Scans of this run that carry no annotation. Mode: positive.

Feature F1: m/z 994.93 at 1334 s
strong (>30%): 449.44 621.52 639.54 657.52 713.63 909.83 927.85
medium (5-30%): 429.45 431.40 495.44 515.42 927.20 941.86 945.94
weak (<5%): 425.51 497.49 517.90 699.66

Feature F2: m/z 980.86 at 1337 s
strong (>30%): 449.42 639.54 657.61 699.67 895.77 913.71
medium (5-30%): 429.30 515.48 577.59 595.41 621.66 671.47
weak (<5%): 431.34 495.17 547.50 585.48 717.52 931.73

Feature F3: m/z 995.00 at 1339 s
strong (>30%): 449.33 621.60 639.55 657.55 713.49 909.71 927.29 927.92
medium (5-30%): 331.31 411.16 413.55 443.30 515.48 533.55 603.52 640.67 671.47 891.75

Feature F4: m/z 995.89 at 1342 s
strong (>30%): 449.48 450.45 622.34 639.66 640.72 657.56 658.62 714.24 910.12 910.84 928.83
medium (5-30%): 331.58 332.41 435.55 490.31 711.71 714.96 946.62

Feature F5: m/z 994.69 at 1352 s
strong (>30%): 449.42 621.50 639.52 657.59 713.68 909.83 927.69
medium (5-30%): 331.37 371.34 429.39 443.58 515.36 531.41 603.48 731.60 945.71
weak (<5%): 585.37 671.75

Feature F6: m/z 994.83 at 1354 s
strong (>30%): 449.39 621.57 639.58 657.49 713.47 909.68 927.72
medium (5-30%): 425.59 443.50 531.47 689.60
weak (<5%): 313.35 431.57 469.41 513.45 515.43 603.65 959.40

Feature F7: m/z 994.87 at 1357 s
strong (>30%): 449.30 621.60 639.62 657.55 713.63 909.72 927.65
medium (5-30%): 389.46 429.37 431.49 443.42 497.53 515.59 603.50 659.53 699.78 945.78
weak (<5%): 313.37

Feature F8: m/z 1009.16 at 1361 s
strong (>30%): 449.26 621.73 639.52 657.63 727.82 923.84 941.74
medium (5-30%): 305.16 387.43 425.50 443.56 469.41 497.30 515.51 531.22 603.48 727.15 905.63

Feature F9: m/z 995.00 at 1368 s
strong (>30%): 449.42 639.51 657.50 713.84 909.75 927.75
medium (5-30%): 331.42 431.43 443.41 463.37 489.45 513.27 531.60 613.16 621.66 713.23 945.83 963.57

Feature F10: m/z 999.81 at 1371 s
strong (>30%): 981.85 982.97
medium (5-30%): 729.59 956.00 956.89
weak (<5%): 949.77 950.89

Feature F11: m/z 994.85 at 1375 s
strong (>30%): 449.32 621.64 639.56 657.63 909.89 927.70
medium (5-30%): 321.46 389.60 425.33 429.58 469.65 515.44 603.65 711.73 713.60 730.89 909.27 945.29

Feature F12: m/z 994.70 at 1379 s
strong (>30%): 449.39 621.63 639.42 657.68 713.64 909.71 927.68
medium (5-30%): 425.50 429.53 431.43 443.71 731.80 892.00
weak (<5%): 455.63 507.39 630.78 640.05 671.53

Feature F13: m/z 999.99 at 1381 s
strong (>30%): 981.87 983.00
medium (5-30%): 729.62 949.89 955.89 956.90
weak (<5%): 753.72 950.97

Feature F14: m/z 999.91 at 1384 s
strong (>30%): 981.85 982.91
medium (5-30%): 950.82 955.86 956.85
weak (<5%): 711.70 729.66

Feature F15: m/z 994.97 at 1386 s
strong (>30%): 449.43 621.59 639.52 657.64 909.85 927.69
medium (5-30%): 413.29 425.49 429.30 443.57 497.43 533.22 601.03 603.66 671.46 689.91 713.63 946.00

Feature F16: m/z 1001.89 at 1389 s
strong (>30%): 957.81 983.96
medium (5-30%): 731.56 951.89 958.87 984.89
weak (<5%): 952.75

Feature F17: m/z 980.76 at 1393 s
strong (>30%): 449.41 621.49 639.52 657.56 699.55 895.78 913.81
medium (5-30%): 389.40 425.38 429.53 431.43 443.44 497.38 531.43 533.56 931.66 937.61 938.26

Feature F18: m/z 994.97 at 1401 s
strong (>30%): 449.33 621.60 639.52 657.65 713.69 909.55 927.92 945.82
medium (5-30%): 411.47 477.41 497.39 531.52 595.36 603.68 653.33 731.64 910.17 927.23

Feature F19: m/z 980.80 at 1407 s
strong (>30%): 449.38 621.61 639.61 657.58 699.65 895.69 913.76
medium (5-30%): 393.32 413.32 429.48 513.46 531.27 555.63 577.59 579.74 595.69 896.36 931.90

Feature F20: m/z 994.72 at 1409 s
strong (>30%): 449.37 621.58 639.58 657.55 713.72 909.79 927.77
medium (5-30%): 387.25 429.50 431.45 443.50 515.53 531.56 533.60 595.39 603.55 671.68 945.68

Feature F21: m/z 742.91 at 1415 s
strong (>30%): 657.55 658.59 675.51
medium (5-30%): 449.35 461.40 639.67 640.71 676.56
weak (<5%): 447.35 450.46 462.49 621.62 693.62

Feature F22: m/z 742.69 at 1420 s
strong (>30%): 449.33 657.54 675.50
medium (5-30%): 461.47 621.57 639.51
weak (<5%): 658.63

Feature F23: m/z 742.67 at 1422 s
strong (>30%): 657.58 675.50
medium (5-30%): 449.40 461.46 531.29 621.62 639.58
weak (<5%): 349.36 429.36 447.51 693.55

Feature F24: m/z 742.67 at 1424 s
strong (>30%): 449.43 657.55 675.50
medium (5-30%): 461.38 639.57 693.56
weak (<5%): 447.36 658.58

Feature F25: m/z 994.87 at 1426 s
strong (>30%): 449.39 621.70 639.61 657.59 713.69 909.67 927.78
medium (5-30%): 429.36 451.54 497.50 515.52 531.43 671.61 945.82
weak (<5%): 411.49 425.41 443.55 595.53

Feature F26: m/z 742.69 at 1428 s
strong (>30%): 657.54 675.48
medium (5-30%): 449.41 461.46 621.62 639.58
weak (<5%): 447.31 658.51 693.53

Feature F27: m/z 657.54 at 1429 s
strong (>30%): 621.66 639.62
medium (5-30%): 263.26 265.22 309.29 327.22 387.52 389.42 429.29 449.43 469.44 487.49 497.52 513.60 577.58 595.56 603.57 613.65

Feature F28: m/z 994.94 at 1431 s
strong (>30%): 449.42 621.62 639.54 657.59 713.66 909.85 927.68
medium (5-30%): 429.47 515.43 595.63 603.56 891.81 945.76
weak (<5%): 389.42 405.50 431.32 443.38 513.45

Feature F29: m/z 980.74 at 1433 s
strong (>30%): 449.31 621.57 639.63 657.61 699.56 895.74 913.77
medium (5-30%): 331.21 429.43 431.44 443.50 497.44 513.41 515.51 603.62 931.80
weak (<5%): 531.38 587.37

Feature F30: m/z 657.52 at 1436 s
strong (>30%): 639.61
medium (5-30%): 245.40 449.41 455.10 467.26 469.56 513.55 515.42 545.65 565.53 577.87 595.54 621.54
weak (<5%): 233.37 309.39 413.51 445.57 613.57

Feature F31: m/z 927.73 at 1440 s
strong (>30%): 713.70 909.76
medium (5-30%): 443.41 621.60 639.50 657.74
weak (<5%): 331.48 425.49 455.55 457.23 485.53 497.53 515.37 517.58 891.73

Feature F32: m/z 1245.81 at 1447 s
strong (>30%): 621.57 891.76 1245.93
medium (5-30%): 497.68 559.72 603.59 639.59 909.93 939.77 957.77 975.78 1227.98
weak (<5%): 525.68 577.63 585.68 877.61 891.07 989.80

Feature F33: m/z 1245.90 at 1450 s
strong (>30%): 603.61 621.58 891.72 957.73 975.74 1245.86
medium (5-30%): 497.45 559.60 577.72 585.48 595.68 639.65 847.74 909.75 939.76 989.78 1210.12 1227.94

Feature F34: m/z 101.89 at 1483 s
strong (>30%): 81.37 90.27
medium (5-30%): 99.16

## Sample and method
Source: Celastrus orbiculatus
Instrument: Thermo LTQ
Dataset: 20200424 Celastrace orbiculatus CBNU
MassIVE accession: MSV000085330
